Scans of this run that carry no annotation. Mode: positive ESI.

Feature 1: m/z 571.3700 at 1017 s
# peak_mz	height %
127.111	15
144.138	10
186.107	11
212.200	34
222.127	11
254.169	12
272.180	14
316.181	58
334.191	16
571.375	100

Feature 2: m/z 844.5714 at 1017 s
# peak_mz	height %
212.200	17
272.180	3
316.181	87
317.184	16
334.191	17
385.239	10
403.249	7
571.376	100
572.378	29
573.381	5

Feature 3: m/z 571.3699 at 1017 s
# peak_mz	height %
127.111	15
144.137	9
186.106	11
212.200	30
222.128	11
254.169	12
272.180	12
316.180	51
334.191	14
571.375	100

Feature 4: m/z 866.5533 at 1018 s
# peak_mz	height %
212.200	7
283.120	11
326.175	13
356.173	40
425.232	18
443.243	8
611.368	15
680.426	21
681.429	7
866.562	100

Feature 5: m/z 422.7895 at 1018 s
# peak_mz	height %
86.059	15
127.111	14
157.145	45
212.200	14
222.127	14
227.210	22
244.214	100
245.218	12
316.181	38
334.192	12

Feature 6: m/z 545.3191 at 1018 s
# peak_mz	height %
157.145	4
244.213	15
545.326	100

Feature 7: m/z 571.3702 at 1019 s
# peak_mz	height %
127.111	20
144.138	14
186.106	15
204.117	12
212.201	44
254.169	19
272.180	17
316.181	72
334.192	16
571.376	100

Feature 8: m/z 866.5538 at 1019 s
# peak_mz	height %
212.201	7
283.121	10
326.176	12
356.174	31
425.232	15
443.242	7
611.368	15
680.426	19
681.431	6
866.562	100

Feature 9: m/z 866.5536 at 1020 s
# peak_mz	height %
212.200	10
283.120	14
326.176	17
356.173	52
425.232	25
443.242	11
611.368	18
680.426	25
681.430	8
866.562	100

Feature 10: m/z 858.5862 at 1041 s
# peak_mz	height %
212.200	21
316.181	100
317.184	15
330.196	46
334.191	31
348.207	15
571.375	50
572.378	15
585.390	96
586.394	30

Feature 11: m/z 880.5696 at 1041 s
# peak_mz	height %
212.200	5
283.121	9
326.176	7
356.173	22
370.190	9
439.246	6
625.383	8
694.440	17
695.443	5
880.577	100

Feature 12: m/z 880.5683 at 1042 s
# peak_mz	height %
283.121	8
326.176	8
356.173	22
370.190	9
425.232	5
439.247	6
611.367	5
625.383	7
694.440	15
880.576	100

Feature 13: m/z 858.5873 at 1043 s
# peak_mz	height %
212.200	20
316.181	100
317.183	15
330.196	47
334.191	30
348.206	16
571.374	47
572.379	13
585.390	94
586.394	29

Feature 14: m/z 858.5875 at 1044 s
# peak_mz	height %
212.200	22
316.181	100
317.184	15
330.196	47
334.191	33
348.207	16
571.375	49
572.377	15
585.390	98
586.394	29

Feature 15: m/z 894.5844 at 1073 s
# peak_mz	height %
283.120	6
326.175	9
356.174	22
384.205	11
425.229	9
443.243	7
611.367	7
639.400	9
708.455	11
894.593	100

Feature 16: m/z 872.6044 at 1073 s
# peak_mz	height %
212.201	16
316.181	100
317.184	14
334.192	28
344.212	43
362.224	14
571.376	54
572.378	16
599.407	97
600.409	30

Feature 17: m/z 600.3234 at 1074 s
# peak_mz	height %
127.111	34
155.143	38
212.200	65
240.232	56
316.181	98
334.191	37
344.211	78
540.333	82
570.332	100
600.330	84

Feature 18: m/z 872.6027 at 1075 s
# peak_mz	height %
212.200	14
316.180	100
317.184	14
334.191	23
344.212	41
362.223	12
571.375	46
572.378	15
599.406	86
600.409	28

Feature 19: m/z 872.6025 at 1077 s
# peak_mz	height %
212.201	13
316.181	100
317.184	14
334.191	20
344.212	42
362.223	12
571.376	52
572.379	15
599.407	97
600.410	32

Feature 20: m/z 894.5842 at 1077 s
# peak_mz	height %
326.175	7
356.173	23
384.205	10
425.231	9
611.369	6
639.399	9
680.425	7
708.457	12
821.540	6
894.593	100

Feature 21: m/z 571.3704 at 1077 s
# peak_mz	height %
127.111	15
144.137	12
186.106	9
212.201	33
222.128	13
272.180	12
290.189	11
316.181	45
334.193	16
571.376	100

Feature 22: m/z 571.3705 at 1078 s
# peak_mz	height %
127.111	14
144.138	9
212.200	34
222.127	11
254.168	15
272.180	10
290.191	8
316.181	41
334.193	14
571.376	100

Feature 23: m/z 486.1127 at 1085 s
# peak_mz	height %
179.063	10
275.027	17
277.039	10
292.030	11
293.037	79
294.037	13
295.035	26
303.032	69
305.031	19
486.116	100

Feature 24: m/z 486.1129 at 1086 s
# peak_mz	height %
179.062	14
275.027	26
277.042	14
292.029	14
293.037	97
294.039	15
295.036	30
303.033	100
305.030	36
486.117	91

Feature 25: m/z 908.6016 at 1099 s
# peak_mz	height %
283.120	5
356.173	10
370.188	6
384.205	8
425.230	3
457.257	3
625.382	5
653.412	6
722.474	10
908.607	100

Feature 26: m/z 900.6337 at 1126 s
# peak_mz	height %
240.231	17
316.180	52
334.191	14
344.212	76
345.215	13
362.223	33
599.406	100
600.409	32
627.437	50
628.439	15

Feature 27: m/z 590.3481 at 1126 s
# peak_mz	height %
73.052	5
86.059	7
114.090	5
157.145	31
212.201	5
227.211	12
244.214	100
245.217	13
274.213	8
504.227	8

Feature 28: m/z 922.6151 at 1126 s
# peak_mz	height %
356.174	10
384.205	13
453.262	4
471.274	4
639.400	8
708.455	10
709.461	4
736.488	4
849.573	5
922.624	100

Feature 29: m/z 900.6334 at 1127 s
# peak_mz	height %
240.231	20
316.181	58
334.191	16
344.212	87
345.215	12
362.223	38
599.406	100
600.409	30
627.437	50
628.441	19

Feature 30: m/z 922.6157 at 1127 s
# peak_mz	height %
311.152	4
356.173	9
384.205	15
453.261	5
639.399	9
667.428	4
708.456	9
736.487	5
849.571	5
922.621	100

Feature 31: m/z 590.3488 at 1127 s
# peak_mz	height %
86.060	7
114.091	6
157.146	30
189.136	5
227.211	11
244.214	100
245.218	12
274.213	8
504.226	6
534.222	5

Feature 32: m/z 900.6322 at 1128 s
# peak_mz	height %
240.232	20
316.181	61
334.192	16
344.212	100
345.215	16
362.223	35
599.406	93
600.409	30
627.437	46
628.440	15

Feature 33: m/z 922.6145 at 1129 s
# peak_mz	height %
356.173	11
384.204	17
425.230	4
453.262	5
639.399	8
667.429	5
708.456	9
736.483	5
849.573	6
922.622	100

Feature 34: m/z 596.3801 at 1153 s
# peak_mz	height %
327.078	33
383.140	88
384.143	17
439.202	100
440.206	25
495.265	15
551.327	90
552.331	28
553.334	6
596.385	58

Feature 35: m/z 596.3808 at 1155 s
# peak_mz	height %
327.078	35
328.080	5
383.141	86
384.143	18
439.203	100
440.206	24
495.264	12
551.327	77
552.331	29
596.385	52

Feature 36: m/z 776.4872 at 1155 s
# peak_mz	height %
91.054	4
111.043	6
119.085	100
120.088	9
129.054	4
133.064	7
731.436	10
732.437	5
776.492	30

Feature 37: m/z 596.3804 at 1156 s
# peak_mz	height %
327.079	33
328.081	6
383.141	90
384.145	20
439.203	100
440.207	25
495.265	15
551.328	88
552.331	28
596.385	50

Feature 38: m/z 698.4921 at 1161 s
# peak_mz	height %
91.054	3
111.043	5
115.086	3
119.085	100
120.088	10
129.054	6
135.080	5
653.440	9
654.444	4
698.497	21

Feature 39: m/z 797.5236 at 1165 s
# peak_mz	height %
409.199	8
477.259	7
795.516	5
797.530	100

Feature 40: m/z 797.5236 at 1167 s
# peak_mz	height %
218.054	4
409.198	11
477.258	6
779.518	5
795.515	8
797.528	100

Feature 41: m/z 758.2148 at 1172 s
# peak_mz	height %
73.046	50
147.065	57
149.044	57
197.080	32
221.084	51
281.050	80
299.062	63
341.016	40
359.028	43
758.219	100

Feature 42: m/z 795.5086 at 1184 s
# peak_mz	height %
218.053	4
257.077	4
409.200	11
477.261	9
763.490	8
795.516	100

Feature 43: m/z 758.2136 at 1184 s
# peak_mz	height %
73.046	55
147.065	73
149.044	51
221.084	65
225.043	29
281.051	86
299.062	73
341.018	46
359.029	44
758.219	100

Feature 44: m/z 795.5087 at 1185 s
# peak_mz	height %
257.078	4
272.103	5
409.197	15
477.259	7
763.491	7
777.502	5
795.515	100

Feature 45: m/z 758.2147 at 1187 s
# peak_mz	height %
73.047	46
147.065	74
149.044	62
221.084	58
281.051	83
299.062	72
341.017	43
355.068	30
359.028	40
758.220	100

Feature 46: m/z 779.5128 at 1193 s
# peak_mz	height %
779.151	9
779.519	100

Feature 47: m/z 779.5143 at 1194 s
# peak_mz	height %
779.149	5
779.519	100

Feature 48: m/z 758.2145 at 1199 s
# peak_mz	height %
73.046	70
147.065	80
149.044	63
221.084	61
239.095	33
281.051	100
299.061	74
341.018	48
359.028	38
758.218	84

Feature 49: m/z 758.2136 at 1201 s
# peak_mz	height %
73.046	51
147.065	64
149.044	51
221.084	51
239.094	31
281.051	85
299.061	71
341.017	43
359.028	42
758.218	100

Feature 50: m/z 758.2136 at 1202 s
# peak_mz	height %
73.046	64
147.065	80
149.044	65
207.031	34
221.083	65
281.050	100
299.061	85
341.017	50
359.029	44
758.219	98

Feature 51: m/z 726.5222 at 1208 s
# peak_mz	height %
91.053	3
111.043	4
119.085	100
120.088	8
129.054	7
135.080	5
681.469	7
726.528	20

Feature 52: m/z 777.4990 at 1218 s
# peak_mz	height %
197.080	4
777.504	100

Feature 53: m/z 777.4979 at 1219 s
# peak_mz	height %
777.505	100

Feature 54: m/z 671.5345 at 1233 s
# peak_mz	height %
373.283	23
374.286	5
671.541	100

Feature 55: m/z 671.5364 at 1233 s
# peak_mz	height %
373.282	33
374.286	9
629.375	5
671.541	100

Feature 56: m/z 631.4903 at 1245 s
# peak_mz	height %
362.186	5
418.250	33
419.253	7
474.312	98
475.317	27
530.376	20
531.377	7
586.436	100
587.441	39
588.445	7

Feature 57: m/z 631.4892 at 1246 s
# peak_mz	height %
362.187	9
418.250	38
419.253	10
474.312	100
475.316	27
530.376	25
531.378	7
586.437	88
587.440	33
588.443	5

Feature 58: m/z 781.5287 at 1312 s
# peak_mz	height %
409.198	50
410.201	12
477.262	5
763.525	7
779.523	9
781.535	100

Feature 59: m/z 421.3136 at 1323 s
# peak_mz	height %
209.127	4
292.202	15
293.189	10
302.185	20
376.259	100
377.261	18
421.317	18

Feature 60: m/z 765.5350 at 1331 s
# peak_mz	height %
120.965	4
164.008	2
765.539	100

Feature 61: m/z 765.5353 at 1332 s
# peak_mz	height %
120.966	5
164.008	5
765.540	100

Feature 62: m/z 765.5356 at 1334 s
# peak_mz	height %
120.965	4
164.008	5
765.541	100

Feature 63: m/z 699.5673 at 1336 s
# peak_mz	height %
137.068	5
699.572	100

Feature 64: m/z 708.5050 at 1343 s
# peak_mz	height %
439.203	26
440.207	7
495.266	100
496.269	31
551.328	47
552.332	17
607.390	12
663.453	40
664.456	18
708.510	55

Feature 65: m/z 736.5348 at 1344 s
# peak_mz	height %
72.081	4
74.096	100
75.098	6
563.502	8
736.544	25

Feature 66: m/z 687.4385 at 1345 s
# peak_mz	height %
685.434	100
687.440	17

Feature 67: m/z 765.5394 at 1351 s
# peak_mz	height %
101.071	31
102.127	100
103.132	6
120.966	5
765.544	12

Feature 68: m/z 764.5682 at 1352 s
# peak_mz	height %
101.071	36
102.127	100
103.131	9
164.008	5

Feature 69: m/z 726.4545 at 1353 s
# peak_mz	height %
197.080	8
685.433	100
686.437	51
687.440	11

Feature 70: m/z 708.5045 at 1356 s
# peak_mz	height %
439.202	28
440.206	7
495.265	100
496.269	32
551.328	46
552.331	16
607.390	12
663.452	39
664.455	17
708.509	53

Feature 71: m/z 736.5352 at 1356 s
# peak_mz	height %
72.080	4
74.096	100
75.099	7
95.085	4
563.503	9
736.543	24

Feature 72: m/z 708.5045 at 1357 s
# peak_mz	height %
439.203	25
440.206	6
495.265	100
496.269	30
551.328	45
552.331	16
607.390	10
663.452	39
664.455	17
708.509	50

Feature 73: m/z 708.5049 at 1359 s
# peak_mz	height %
439.203	24
440.206	6
495.265	100
496.268	30
551.328	44
552.331	16
607.390	13
663.452	44
664.455	20
708.510	56

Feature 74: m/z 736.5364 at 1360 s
# peak_mz	height %
72.080	4
74.096	100
95.085	3
563.499	11
564.509	5
734.528	6
736.542	30

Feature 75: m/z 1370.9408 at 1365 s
# peak_mz	height %
607.389	10
608.393	4
663.452	52
664.457	26
665.461	5
708.507	100
709.511	50
710.516	11
1370.951	6

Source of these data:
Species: Burkholderia
MS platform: impact
Strain: Burkholderia cenocepacia J2315 hmgA variant
Extract: ethyl acetate
Medium: LB
Time: 48 h
Genotype: hmgA variant
Study: Burkholderia trimethoprim LB
Keywords: Burkholderia, Trimethoprim
